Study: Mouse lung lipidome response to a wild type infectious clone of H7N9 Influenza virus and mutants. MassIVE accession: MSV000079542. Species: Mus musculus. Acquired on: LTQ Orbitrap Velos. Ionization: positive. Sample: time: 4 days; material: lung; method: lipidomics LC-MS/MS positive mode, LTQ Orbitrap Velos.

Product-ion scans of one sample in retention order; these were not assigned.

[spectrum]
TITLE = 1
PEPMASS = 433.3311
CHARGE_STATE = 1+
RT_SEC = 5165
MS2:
416.464	7%
415.350	24%
373.279	5%
322.982	36%
321.831	7%
320.904	51%
318.913	8%
307.139	28%
293.147	23%
289.095	96%
275.069	100%
211.063	8%
149.019	15%
141.066	67%
127.068	56%
99.089	16%
85.093	32%

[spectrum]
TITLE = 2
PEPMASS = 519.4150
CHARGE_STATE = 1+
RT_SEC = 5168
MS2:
503.197	9%
502.310	28%
501.421	100%
500.506	7%
483.406	12%
477.295	9%
461.310	21%
460.657	10%
459.384	22%
445.266	19%
443.225	8%
431.258	8%
420.310	10%
405.224	9%
387.133	10%
280.950	9%
255.099	14%
195.060	7%

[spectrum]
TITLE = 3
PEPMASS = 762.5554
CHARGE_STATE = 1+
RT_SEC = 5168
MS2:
607.391	9%
551.328	12%
495.266	6%
185.077	4%
184.073	100%
100.112	80%

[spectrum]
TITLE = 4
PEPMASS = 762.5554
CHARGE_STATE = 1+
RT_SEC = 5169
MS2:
744.668	9%
663.461	100%
607.372	8%
183.991	26%

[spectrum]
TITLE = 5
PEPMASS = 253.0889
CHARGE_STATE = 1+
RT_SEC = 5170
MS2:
235.167	4%
211.031	20%
195.100	4%
195.036	6%
179.068	5%
168.984	100%
150.973	6%
132.963	21%
126.937	14%
116.968	8%
109.101	5%
108.927	64%
100.112	7%

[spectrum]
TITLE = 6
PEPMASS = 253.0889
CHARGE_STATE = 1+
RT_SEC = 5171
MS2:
236.051	4%
235.110	56%
217.087	13%
210.925	100%
207.122	7%
194.985	18%
192.943	21%
179.037	6%
168.928	8%

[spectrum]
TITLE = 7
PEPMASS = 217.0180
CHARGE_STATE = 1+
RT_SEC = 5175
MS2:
199.999	14%
199.027	100%
189.146	10%
185.132	22%
183.124	18%
175.942	56%
175.072	15%
173.035	62%
171.095	8%
157.972	37%
157.082	76%
155.141	49%
140.105	6%
130.945	5%
129.040	6%
115.080	9%
97.098	6%
83.040	7%

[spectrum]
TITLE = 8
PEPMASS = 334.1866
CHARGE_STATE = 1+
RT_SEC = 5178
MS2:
317.146	100%
316.253	82%
299.113	21%
292.342	11%
274.202	15%
257.079	14%
187.093	11%
171.043	40%
169.150	24%
167.013	26%
148.951	24%
137.172	10%
123.103	13%
115.155	32%
113.054	29%
111.150	23%
109.052	37%
97.071	38%

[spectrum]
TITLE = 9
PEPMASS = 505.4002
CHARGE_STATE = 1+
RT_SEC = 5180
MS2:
488.339	29%
487.401	100%
486.483	7%
469.296	9%
461.436	11%
460.326	9%
459.378	6%
447.175	17%
445.378	23%
429.324	6%
417.250	14%
375.361	6%
319.224	7%
311.250	7%
293.215	7%
283.046	8%
281.088	7%
169.109	7%

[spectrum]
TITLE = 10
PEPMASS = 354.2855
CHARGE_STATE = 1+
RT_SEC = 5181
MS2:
337.234	31%
175.054	68%
103.045	100%

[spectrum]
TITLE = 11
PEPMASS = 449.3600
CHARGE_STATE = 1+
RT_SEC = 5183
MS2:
449.359	100%
431.400	6%
431.354	5%
431.310	6%
384.829	4%
361.284	8%
295.072	4%
243.069	4%
181.086	4%
178.051	4%
163.151	5%
151.150	5%
150.027	13%
149.023	13%
123.118	9%
109.101	10%
100.112	6%
95.086	6%

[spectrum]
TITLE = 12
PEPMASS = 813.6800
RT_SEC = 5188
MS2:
796.688	6%
795.744	50%
756.669	5%
755.835	5%
754.720	8%
753.701	9%
728.525	7%
628.647	16%
184.037	100%

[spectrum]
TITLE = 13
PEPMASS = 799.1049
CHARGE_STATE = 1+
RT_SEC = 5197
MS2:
782.821	8%
781.781	63%
780.704	41%
763.679	9%
756.659	7%
755.553	12%
741.802	10%
740.728	29%
739.500	100%
737.839	8%
725.558	8%
711.654	10%
669.562	8%
668.609	7%
657.706	17%
641.389	6%
605.095	6%
184.097	12%

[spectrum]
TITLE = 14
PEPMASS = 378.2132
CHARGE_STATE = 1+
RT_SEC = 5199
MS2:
361.226	82%
360.315	100%
359.361	17%
343.182	15%
336.139	10%
333.262	13%
319.065	16%
318.265	21%
291.109	8%
290.216	18%
253.232	9%
248.200	23%
165.183	8%
137.145	9%
123.069	15%
115.051	12%
99.125	11%
97.119	14%

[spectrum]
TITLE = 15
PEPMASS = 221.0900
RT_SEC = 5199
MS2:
221.088	100%
179.041	8%
161.031	29%
160.927	2%
133.000	2%
118.984	33%
116.968	2%
104.968	3%
102.953	1%

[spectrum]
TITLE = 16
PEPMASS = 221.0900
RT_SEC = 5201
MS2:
204.049	10%
203.078	100%
193.067	21%
179.094	9%
177.115	6%
175.167	10%
165.079	9%
163.117	10%
161.073	33%
149.100	12%
147.134	8%
137.081	13%
135.101	4%
131.073	4%
125.102	7%
123.014	5%
118.985	5%
109.124	6%

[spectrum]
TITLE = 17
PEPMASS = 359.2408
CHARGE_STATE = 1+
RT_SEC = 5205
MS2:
342.253	38%
341.226	100%
331.286	9%
323.201	12%
318.055	7%
317.145	22%
314.144	11%
313.371	12%
301.213	8%
299.144	28%
285.184	10%
271.205	15%
255.017	11%
237.109	9%
229.216	8%
197.122	13%
175.129	10%
164.947	8%

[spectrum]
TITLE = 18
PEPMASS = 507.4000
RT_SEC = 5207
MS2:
490.368	15%
489.442	100%
471.452	14%
463.314	4%
462.397	53%
461.518	11%
450.165	20%
449.424	19%
448.533	5%
447.353	32%
433.404	5%
425.160	5%
419.403	5%
403.391	4%
335.227	4%

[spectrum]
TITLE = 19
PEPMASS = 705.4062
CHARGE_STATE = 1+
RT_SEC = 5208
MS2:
705.398	11%
579.354	14%
552.967	4%
512.885	4%
469.330	27%
453.214	5%
311.183	7%
259.065	100%
255.119	7%
197.137	4%
185.077	6%
184.073	53%
181.083	4%
137.057	4%
123.042	5%

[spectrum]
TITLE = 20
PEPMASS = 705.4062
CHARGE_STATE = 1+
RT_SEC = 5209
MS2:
688.572	5%
687.574	15%
645.607	9%
631.487	4%
579.425	9%
469.350	100%
259.004	53%
184.086	6%

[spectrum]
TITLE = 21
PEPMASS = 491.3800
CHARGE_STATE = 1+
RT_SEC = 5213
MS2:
482.743	18%
474.330	18%
473.375	100%
455.365	9%
449.996	6%
449.259	6%
445.466	8%
435.214	15%
434.521	8%
433.397	11%
432.108	8%
431.261	40%
417.286	13%
403.222	19%
392.307	7%
377.293	7%
329.034	7%
255.149	6%

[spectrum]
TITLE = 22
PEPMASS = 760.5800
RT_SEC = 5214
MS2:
743.721	8%
742.819	24%
741.998	5%
619.744	5%
506.212	6%
505.085	26%
504.153	11%
503.146	7%
431.148	10%
429.157	6%
283.008	9%
281.987	11%
281.054	23%
184.007	100%

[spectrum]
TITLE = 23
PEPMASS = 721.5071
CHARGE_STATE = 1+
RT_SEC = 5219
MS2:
701.435	4%
512.839	4%
476.937	4%
354.741	4%
309.092	4%
193.083	4%
185.077	13%
184.073	100%
123.042	7%

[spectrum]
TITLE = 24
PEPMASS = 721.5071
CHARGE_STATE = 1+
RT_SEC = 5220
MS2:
703.602	100%
702.917	29%
686.319	12%
685.565	25%
663.576	28%
661.512	71%
647.454	23%
633.522	18%
623.597	16%
597.550	14%
591.433	11%
531.295	9%
517.441	17%
477.354	13%
454.415	10%
449.311	10%
435.327	10%
184.017	34%

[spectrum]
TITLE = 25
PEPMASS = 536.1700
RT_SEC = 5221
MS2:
503.107	6%
476.871	31%
417.858	19%
415.037	58%
359.029	15%
358.844	4%
344.977	16%
341.018	11%
326.966	5%
320.920	5%
299.062	100%
281.051	80%
239.095	6%
223.064	10%
221.084	12%
167.055	11%
149.045	50%
100.112	5%

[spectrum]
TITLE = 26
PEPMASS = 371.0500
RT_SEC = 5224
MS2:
355.087	50%
354.267	8%
353.302	35%
352.280	10%
328.976	100%
311.097	12%
297.224	4%
295.078	8%
269.202	5%
259.171	85%
255.198	6%
253.108	6%
241.179	29%
239.191	7%
195.057	23%
182.986	6%
146.983	23%
128.996	29%

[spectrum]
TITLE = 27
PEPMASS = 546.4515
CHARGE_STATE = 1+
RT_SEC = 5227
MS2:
529.385	38%
528.475	20%
488.278	4%
447.323	100%

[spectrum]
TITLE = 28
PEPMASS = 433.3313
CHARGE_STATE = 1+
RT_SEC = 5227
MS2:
210.950	16%
208.953	12%
149.023	38%
98.984	100%

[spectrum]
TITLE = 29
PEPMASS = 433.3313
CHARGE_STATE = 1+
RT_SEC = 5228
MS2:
416.324	9%
415.332	21%
373.240	5%
345.195	4%
322.936	39%
321.929	5%
320.905	57%
318.927	11%
307.142	25%
293.112	30%
289.081	100%
275.065	85%
210.996	8%
148.995	17%
141.038	59%
127.061	64%
99.086	17%
85.093	29%

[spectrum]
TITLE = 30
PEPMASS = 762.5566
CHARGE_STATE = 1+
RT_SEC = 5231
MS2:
607.390	9%
551.327	11%
495.266	6%
185.077	4%
184.073	100%
100.112	77%

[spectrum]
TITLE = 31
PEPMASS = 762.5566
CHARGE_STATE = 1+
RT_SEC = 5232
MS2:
744.753	10%
663.474	100%
607.389	9%
577.501	4%
184.025	27%

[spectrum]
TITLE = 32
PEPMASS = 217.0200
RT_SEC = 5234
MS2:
200.099	10%
199.144	67%
189.134	11%
185.124	12%
183.119	5%
175.980	48%
175.180	30%
173.940	5%
173.028	58%
171.171	5%
159.044	5%
158.065	18%
157.008	100%
155.030	21%
152.124	6%
147.181	6%
133.068	4%
115.103	15%

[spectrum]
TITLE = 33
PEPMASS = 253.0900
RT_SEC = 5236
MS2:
211.031	22%
195.036	6%
179.068	5%
168.984	100%
150.974	6%
132.963	18%
126.937	13%
116.968	7%
108.927	55%
100.112	6%

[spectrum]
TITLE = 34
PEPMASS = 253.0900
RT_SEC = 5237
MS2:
235.122	58%
217.086	13%
210.937	100%
207.155	7%
194.961	15%
193.021	15%
179.095	4%
168.938	11%
123.069	4%

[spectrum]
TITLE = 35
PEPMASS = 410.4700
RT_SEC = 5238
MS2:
393.341	62%
392.316	91%
375.452	7%
374.355	12%
369.225	8%
366.310	6%
365.339	6%
353.233	10%
352.234	14%
351.249	20%
350.232	24%
347.214	6%
336.264	6%
325.226	8%
323.249	8%
294.251	6%
216.969	100%
125.119	5%

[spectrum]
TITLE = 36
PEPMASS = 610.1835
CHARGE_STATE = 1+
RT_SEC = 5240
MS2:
418.996	9%
415.037	9%
400.985	14%
355.070	100%
344.977	7%
299.062	23%
285.010	41%
283.264	12%
281.052	17%
266.999	7%
239.095	17%
221.085	32%
149.045	21%

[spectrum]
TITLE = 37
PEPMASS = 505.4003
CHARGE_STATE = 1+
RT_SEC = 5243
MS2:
496.886	19%
488.298	22%
487.400	100%
469.331	13%
448.306	12%
447.244	38%
445.402	21%
443.439	14%
431.316	14%
429.108	9%
417.257	20%
413.128	6%
405.270	7%
403.467	10%
365.662	9%
282.955	6%
255.261	8%
223.138	6%

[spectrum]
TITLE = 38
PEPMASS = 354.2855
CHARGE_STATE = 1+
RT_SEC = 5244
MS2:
337.227	30%
336.403	7%
175.029	71%
103.055	100%

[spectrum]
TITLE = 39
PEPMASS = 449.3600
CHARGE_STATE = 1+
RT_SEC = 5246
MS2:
433.238	10%
432.390	16%
431.338	68%
413.374	8%
403.280	8%
391.416	10%
389.345	29%
361.356	12%
309.162	28%
308.191	26%
307.310	10%
291.133	98%
290.182	100%
289.145	39%
143.094	19%
142.079	64%
141.093	71%
86.113	13%

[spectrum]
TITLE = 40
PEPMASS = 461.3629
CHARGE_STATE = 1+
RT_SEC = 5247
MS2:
461.358	19%
387.171	9%
329.158	5%
255.121	11%
197.079	5%
149.023	100%
137.059	5%
123.042	4%
100.112	9%

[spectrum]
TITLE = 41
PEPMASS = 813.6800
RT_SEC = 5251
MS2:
796.739	11%
795.682	53%
756.647	5%
755.661	9%
754.585	6%
753.527	10%
728.672	8%
673.572	5%
628.651	21%
183.940	100%

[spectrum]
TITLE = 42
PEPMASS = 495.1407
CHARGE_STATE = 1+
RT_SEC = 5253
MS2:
477.301	7%
439.149	22%
435.240	5%
258.960	100%

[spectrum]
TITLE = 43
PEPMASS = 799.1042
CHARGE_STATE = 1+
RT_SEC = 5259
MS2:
782.506	20%
781.690	100%
780.725	71%
765.547	22%
763.738	18%
755.595	31%
741.566	18%
740.728	47%
739.557	97%
738.631	18%
737.748	11%
724.581	11%
711.651	10%
657.648	13%
641.484	11%
605.169	12%
429.122	14%
184.048	16%

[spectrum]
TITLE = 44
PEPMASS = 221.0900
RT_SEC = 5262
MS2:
221.088	100%
179.041	8%
161.031	31%
160.927	2%
132.999	2%
118.984	33%
116.968	2%
104.968	3%
102.953	1%

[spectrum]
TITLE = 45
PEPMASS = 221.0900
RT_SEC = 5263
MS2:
204.082	9%
203.062	100%
193.115	11%
179.199	25%
177.168	9%
175.090	34%
165.054	16%
162.996	18%
161.052	46%
151.048	5%
147.055	6%
137.048	6%
135.114	13%
133.077	5%
123.076	7%
119.030	4%
109.128	6%
59.058	4%

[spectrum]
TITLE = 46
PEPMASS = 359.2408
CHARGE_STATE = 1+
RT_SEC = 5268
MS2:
342.132	38%
341.172	100%
323.259	7%
317.114	20%
315.366	10%
314.197	11%
313.156	8%
301.083	11%
299.133	28%
285.105	15%
271.170	16%
255.125	17%
247.097	9%
227.222	9%
211.057	23%
197.081	13%
137.028	7%
112.965	7%

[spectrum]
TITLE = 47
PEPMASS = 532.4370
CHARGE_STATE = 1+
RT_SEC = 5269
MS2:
515.420	100%
514.408	54%
497.398	6%
496.532	5%
475.312	6%
474.434	9%
473.282	9%
472.272	13%
458.427	6%
446.880	5%
445.328	6%
444.417	6%
433.402	23%
403.327	4%
402.348	6%
400.313	5%
345.231	5%

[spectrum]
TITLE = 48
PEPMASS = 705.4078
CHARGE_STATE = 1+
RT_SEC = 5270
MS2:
646.990	7%
469.328	15%
453.218	18%
400.882	5%
327.076	12%
313.159	6%
259.065	100%
253.142	9%
245.249	5%
228.789	5%
221.109	7%
197.116	6%
184.073	75%
181.082	17%
123.042	15%
119.138	5%
100.113	7%

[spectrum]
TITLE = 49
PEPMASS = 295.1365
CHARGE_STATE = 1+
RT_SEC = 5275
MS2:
278.179	4%
277.104	77%
259.198	13%
253.190	7%
249.138	10%
237.029	100%
235.073	16%
221.031	7%
207.099	6%
181.131	4%
179.140	5%
157.058	4%
149.121	7%
123.094	8%
109.047	5%

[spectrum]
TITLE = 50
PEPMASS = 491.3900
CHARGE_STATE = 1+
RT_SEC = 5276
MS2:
482.806	9%
474.282	22%
473.337	100%
455.459	7%
449.989	8%
445.407	4%
435.230	17%
433.403	14%
431.213	28%
417.464	9%
403.236	15%
392.281	7%
391.311	5%
377.438	5%
361.197	4%
345.267	5%
329.045	6%
255.129	8%

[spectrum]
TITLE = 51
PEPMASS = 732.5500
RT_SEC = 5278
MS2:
715.684	18%
714.749	17%
672.477	4%
184.002	100%

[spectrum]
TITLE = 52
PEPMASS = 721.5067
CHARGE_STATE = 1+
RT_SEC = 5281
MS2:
650.701	4%
185.078	13%
184.073	100%
123.042	5%

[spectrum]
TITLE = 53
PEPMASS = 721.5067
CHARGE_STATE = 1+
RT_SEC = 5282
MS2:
704.437	23%
703.527	83%
663.505	20%
661.430	100%
647.573	33%
633.627	32%
623.594	19%
603.474	13%
591.353	27%
589.375	13%
533.518	14%
527.176	12%
515.348	16%
493.420	14%
489.397	13%
463.319	17%
367.269	18%
184.021	42%

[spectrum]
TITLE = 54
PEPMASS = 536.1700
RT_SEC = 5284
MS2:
503.106	7%
476.871	18%
417.857	12%
415.037	55%
359.029	14%
344.976	17%
341.018	10%
326.965	5%
299.062	100%
281.051	78%
239.095	6%
223.063	10%
221.084	11%
167.056	11%
149.045	49%
100.112	4%

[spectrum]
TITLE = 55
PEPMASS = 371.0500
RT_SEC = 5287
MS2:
355.052	39%
354.263	9%
353.173	48%
352.212	13%
328.959	100%
313.179	7%
311.161	14%
295.014	9%
283.209	10%
268.978	7%
268.205	10%
259.131	98%
255.078	7%
241.137	32%
194.962	20%
146.960	26%
128.995	28%
111.072	6%

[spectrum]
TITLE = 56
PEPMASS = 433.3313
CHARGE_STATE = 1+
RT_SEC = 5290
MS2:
210.950	16%
208.953	12%
149.023	42%
98.984	100%

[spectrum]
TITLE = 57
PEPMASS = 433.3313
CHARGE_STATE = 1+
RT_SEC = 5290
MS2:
416.257	5%
415.383	15%
373.186	6%
322.861	44%
322.013	4%
320.901	59%
318.909	10%
307.145	21%
293.096	31%
289.050	94%
275.066	100%
210.886	7%
208.884	5%
149.033	17%
141.078	59%
127.050	61%
99.063	15%
85.099	28%

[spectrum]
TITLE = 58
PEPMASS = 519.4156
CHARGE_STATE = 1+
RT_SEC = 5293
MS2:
503.174	12%
502.327	26%
501.386	100%
483.740	7%
462.243	8%
461.230	26%
459.371	32%
457.387	8%
445.327	18%
431.268	16%
420.336	8%
389.238	7%
387.085	9%
371.266	10%
357.158	8%
327.096	11%
313.187	13%
255.127	15%

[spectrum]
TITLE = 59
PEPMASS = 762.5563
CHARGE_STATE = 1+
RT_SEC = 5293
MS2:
607.391	8%
551.328	12%
495.266	6%
184.073	100%
100.112	71%

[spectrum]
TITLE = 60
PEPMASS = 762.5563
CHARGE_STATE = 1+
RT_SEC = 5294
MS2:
745.758	6%
744.621	9%
702.642	5%
663.457	100%
607.425	9%
183.975	29%
